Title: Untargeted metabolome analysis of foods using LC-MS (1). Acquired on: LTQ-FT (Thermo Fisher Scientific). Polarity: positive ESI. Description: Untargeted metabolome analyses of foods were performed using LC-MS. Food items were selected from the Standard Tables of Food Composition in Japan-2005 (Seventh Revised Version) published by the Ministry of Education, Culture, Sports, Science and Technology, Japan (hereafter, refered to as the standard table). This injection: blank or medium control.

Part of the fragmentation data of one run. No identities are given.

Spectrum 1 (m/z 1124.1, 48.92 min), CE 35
(746.5, 73), (992.1, 100), (993.2, 89)

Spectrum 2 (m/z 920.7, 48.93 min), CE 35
(644.3, 38), (716.4, 36), (766.5, 52), (783.6, 56), (920.4, 100)

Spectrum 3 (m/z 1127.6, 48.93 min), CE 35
(1091.5, 24), (1107.8, 100)

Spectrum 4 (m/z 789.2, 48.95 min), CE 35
(666.1, 100)

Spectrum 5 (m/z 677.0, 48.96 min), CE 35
(350.8, 55), (427.5, 68), (615.9, 100)

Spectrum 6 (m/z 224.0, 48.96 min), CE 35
(56.1, 36), (182.8, 100), (205.9, 19), (207.1, 42)

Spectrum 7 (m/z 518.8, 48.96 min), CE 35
(327.5, 95), (473.4, 22), (500.0, 77), (501.2, 100), (518.9, 31)

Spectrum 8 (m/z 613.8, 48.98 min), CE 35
(387.2, 18), (456.2, 14), (473.3, 17), (520.8, 100), (524.2, 14), (565.8, 56), (576.8, 11), (594.5, 8), (595.4, 71), (596.7, 9), (599.4, 60)

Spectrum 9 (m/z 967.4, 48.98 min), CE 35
(585.4, 100), (907.5, 88)

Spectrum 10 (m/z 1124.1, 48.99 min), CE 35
(641.7, 67), (901.9, 22), (1092.3, 100)

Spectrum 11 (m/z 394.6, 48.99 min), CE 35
(153.0, 81), (345.5, 73), (353.1, 40), (354.4, 28), (376.5, 53), (377.2, 66), (377.8, 46), (379.0, 100)

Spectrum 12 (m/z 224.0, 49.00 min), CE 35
(159.9, 2), (177.9, 5), (183.1, 100), (186.1, 3), (201.0, 2), (205.8, 3), (206.6, 7), (207.2, 20), (208.1, 3)

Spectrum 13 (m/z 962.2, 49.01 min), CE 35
(509.2, 100)

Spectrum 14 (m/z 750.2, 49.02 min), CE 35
(210.3, 38), (721.3, 100), (731.6, 48)

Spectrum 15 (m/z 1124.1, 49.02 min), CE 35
(396.8, 57), (534.1, 100), (1124.0, 45)

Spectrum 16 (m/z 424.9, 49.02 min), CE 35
(176.8, 16), (181.2, 19), (243.3, 10), (267.2, 25), (271.4, 9), (281.4, 9), (323.0, 8), (336.9, 17), (343.5, 14), (379.7, 4), (383.9, 22), (389.2, 7), (391.6, 31), (395.1, 7), (406.4, 24), (407.5, 100)

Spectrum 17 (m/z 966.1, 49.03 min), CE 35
(922.2, 100), (948.2, 35), (955.3, 28)

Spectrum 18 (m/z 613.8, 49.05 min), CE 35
(355.0, 76), (375.0, 59), (394.8, 92), (555.7, 100), (575.3, 91), (595.3, 91)

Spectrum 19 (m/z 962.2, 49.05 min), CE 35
(640.7, 38), (904.5, 100)

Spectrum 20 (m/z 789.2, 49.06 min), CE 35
(788.2, 100)

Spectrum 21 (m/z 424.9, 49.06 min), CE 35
(233.2, 19), (267.0, 14), (279.5, 14), (283.4, 17), (297.0, 12), (306.1, 16), (325.3, 13), (326.9, 13), (335.0, 14), (338.8, 16), (347.2, 16), (378.9, 35), (382.1, 32), (388.5, 16), (393.3, 31), (396.2, 17), (397.3, 49), (401.4, 52), (406.3, 96), (407.2, 100), (408.6, 11), (409.3, 30)

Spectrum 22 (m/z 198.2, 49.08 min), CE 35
(68.8, 44), (70.9, 12), (75.4, 17), (78.6, 23), (81.1, 21), (82.9, 100), (86.0, 21), (93.0, 49), (95.0, 17), (96.0, 23), (97.0, 84), (97.9, 12), (100.0, 23), (107.1, 42), (109.0, 19), (111.1, 52), (120.9, 36), (125.1, 21), (134.2, 12), (156.6, 64), (170.2, 27), (180.1, 65)

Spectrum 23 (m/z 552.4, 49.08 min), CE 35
(209.2, 44), (303.9, 26), (317.9, 14), (360.3, 100), (412.3, 26), (413.3, 31), (428.1, 42), (435.9, 27), (514.5, 43), (522.7, 24), (535.6, 60), (549.9, 59)

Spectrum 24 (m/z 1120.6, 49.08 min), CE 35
(1101.8, 40), (1120.9, 100)

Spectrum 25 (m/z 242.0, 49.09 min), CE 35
(121.0, 27), (201.0, 100), (214.2, 27), (222.3, 50), (224.2, 61)

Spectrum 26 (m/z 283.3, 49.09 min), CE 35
(89.0, 4), (90.9, 3), (93.0, 5), (107.1, 4), (133.0, 13), (165.1, 7), (177.0, 8), (183.1, 6), (198.9, 13), (205.0, 4), (213.1, 5), (222.0, 3), (223.3, 4), (225.2, 10), (237.1, 13), (239.2, 5), (241.2, 5), (241.9, 8), (247.3, 11), (255.1, 5), (265.2, 100), (271.3, 11)

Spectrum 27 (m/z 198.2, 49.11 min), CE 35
(69.0, 15), (79.1, 9), (81.0, 16), (82.9, 53), (93.0, 42), (95.0, 53), (97.0, 96), (100.1, 42), (107.3, 12), (111.0, 25), (114.0, 40), (121.1, 33), (124.0, 25), (127.0, 35), (128.4, 18), (135.0, 6), (142.3, 26), (151.9, 24), (156.7, 100), (177.0, 10), (179.3, 16), (181.0, 44)

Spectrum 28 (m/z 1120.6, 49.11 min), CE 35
(330.6, 14), (946.9, 100)

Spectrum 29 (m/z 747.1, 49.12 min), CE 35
(308.0, 100), (475.2, 23), (585.4, 56), (718.2, 56)

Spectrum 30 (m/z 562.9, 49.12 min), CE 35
(402.4, 60), (545.1, 100)

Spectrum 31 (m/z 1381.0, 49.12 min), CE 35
(478.7, 100), (567.4, 45), (1174.9, 47)

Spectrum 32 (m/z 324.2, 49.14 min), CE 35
(212.1, 3), (268.2, 100)

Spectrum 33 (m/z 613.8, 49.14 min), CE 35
(414.9, 53), (455.1, 57), (571.1, 51), (582.8, 100)

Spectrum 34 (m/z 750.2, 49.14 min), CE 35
(289.5, 62), (511.6, 67), (732.2, 100), (734.8, 52)

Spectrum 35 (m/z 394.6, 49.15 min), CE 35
(165.0, 21), (169.8, 13), (186.2, 43), (193.2, 26), (201.1, 22), (207.4, 64), (233.2, 70), (234.4, 13), (237.3, 48), (301.1, 28), (309.0, 27), (311.1, 42), (325.3, 54), (334.4, 21), (336.4, 21), (345.1, 45), (350.4, 20), (352.7, 38), (377.1, 54), (394.6, 100)

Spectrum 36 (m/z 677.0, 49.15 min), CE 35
(319.3, 36), (658.8, 98), (659.5, 100)

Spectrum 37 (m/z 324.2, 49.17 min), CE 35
(268.2, 100)

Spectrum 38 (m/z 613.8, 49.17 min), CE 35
(282.2, 29), (325.2, 7), (353.2, 31), (387.2, 18), (397.6, 29), (455.1, 17), (487.7, 41), (554.5, 39), (594.3, 28), (594.9, 19), (596.2, 100), (613.5, 30)

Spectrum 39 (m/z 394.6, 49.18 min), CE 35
(168.9, 19), (197.9, 72), (245.2, 96), (322.4, 20), (345.0, 37), (358.6, 52), (377.2, 100), (378.2, 24)

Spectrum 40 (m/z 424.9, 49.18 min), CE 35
(132.9, 15), (163.1, 13), (219.3, 33), (239.3, 42), (257.9, 12), (263.1, 25), (281.8, 24), (284.5, 46), (287.1, 22), (311.4, 27), (324.1, 24), (331.1, 18), (338.0, 67), (339.6, 18), (351.4, 16), (364.5, 16), (367.5, 23), (389.3, 46), (406.2, 23), (407.3, 100), (408.4, 13), (415.8, 24)

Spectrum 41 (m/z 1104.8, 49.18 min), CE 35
(416.5, 10), (1058.6, 9), (1065.7, 100)

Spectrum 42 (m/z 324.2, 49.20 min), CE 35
(212.2, 3), (268.1, 100)

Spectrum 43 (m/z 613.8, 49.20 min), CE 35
(501.0, 54), (504.1, 83), (569.9, 100), (583.8, 49)

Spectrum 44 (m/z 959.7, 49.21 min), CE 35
(522.2, 83), (527.4, 58), (894.0, 53), (940.9, 100)

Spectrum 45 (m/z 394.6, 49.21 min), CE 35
(131.1, 8), (148.0, 43), (150.1, 21), (169.0, 41), (251.3, 13), (252.8, 10), (255.4, 15), (271.8, 28), (281.5, 59), (327.2, 33), (348.1, 27), (353.6, 21), (359.1, 42), (362.3, 13), (375.5, 8), (376.1, 26), (377.0, 100)

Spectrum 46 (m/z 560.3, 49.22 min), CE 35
(249.2, 17), (257.2, 20), (426.1, 11), (486.9, 37), (502.4, 38), (511.8, 9), (514.3, 25), (515.8, 11), (524.0, 15), (527.1, 34), (539.4, 26), (542.2, 100)

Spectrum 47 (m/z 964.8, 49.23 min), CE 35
(260.8, 81), (318.6, 85), (909.8, 83), (913.4, 100), (928.6, 25), (930.7, 75)

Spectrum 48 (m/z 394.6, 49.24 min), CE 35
(95.3, 25), (145.0, 17), (152.1, 42), (161.2, 83), (172.1, 22), (179.2, 50), (189.1, 34), (191.0, 44), (239.3, 61), (243.0, 61), (251.0, 65), (254.2, 39), (264.2, 77), (281.3, 32), (285.1, 40), (326.9, 86), (358.9, 50), (368.3, 29), (376.0, 36), (377.0, 100), (381.4, 40)

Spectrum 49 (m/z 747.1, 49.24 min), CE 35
(433.1, 12), (527.4, 47), (588.2, 23), (702.5, 21), (705.4, 100), (717.7, 67)

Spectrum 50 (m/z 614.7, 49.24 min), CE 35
(455.5, 28), (526.3, 55), (568.3, 100)

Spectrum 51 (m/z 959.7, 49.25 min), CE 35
(744.3, 100), (913.5, 71), (941.8, 34)

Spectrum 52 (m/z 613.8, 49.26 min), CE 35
(179.9, 29), (307.7, 47), (416.1, 38), (455.1, 88), (463.0, 28), (479.8, 19), (506.4, 34), (513.9, 69), (531.4, 60), (566.9, 25), (569.4, 21), (595.8, 100)

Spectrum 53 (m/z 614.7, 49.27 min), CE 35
(381.2, 19), (455.1, 100), (532.0, 89), (543.2, 63), (569.6, 81), (606.8, 52)

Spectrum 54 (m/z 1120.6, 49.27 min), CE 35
(537.8, 53), (946.9, 100), (990.5, 61), (1028.0, 97), (1034.9, 26)

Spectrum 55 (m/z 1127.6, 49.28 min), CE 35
(376.5, 22), (884.4, 100)

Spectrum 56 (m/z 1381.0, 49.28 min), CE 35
(533.0, 33), (812.8, 100)

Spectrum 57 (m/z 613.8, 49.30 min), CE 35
(415.3, 61), (433.8, 28), (454.9, 63), (523.9, 23), (535.5, 100), (543.8, 35), (549.9, 37), (591.8, 27), (595.3, 100)

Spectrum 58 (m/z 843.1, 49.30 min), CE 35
(339.0, 46), (682.5, 100), (825.6, 69)

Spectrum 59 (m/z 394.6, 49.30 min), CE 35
(161.0, 57), (238.0, 100), (307.2, 24), (323.3, 50)

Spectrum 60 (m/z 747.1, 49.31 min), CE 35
(574.6, 96), (661.3, 99), (737.8, 100)

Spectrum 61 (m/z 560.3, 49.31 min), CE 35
(485.7, 100)

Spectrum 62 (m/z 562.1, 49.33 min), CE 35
(210.7, 21), (367.6, 29), (476.2, 85), (518.2, 100), (544.0, 27), (545.1, 69)

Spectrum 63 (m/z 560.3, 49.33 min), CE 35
(315.5, 100)
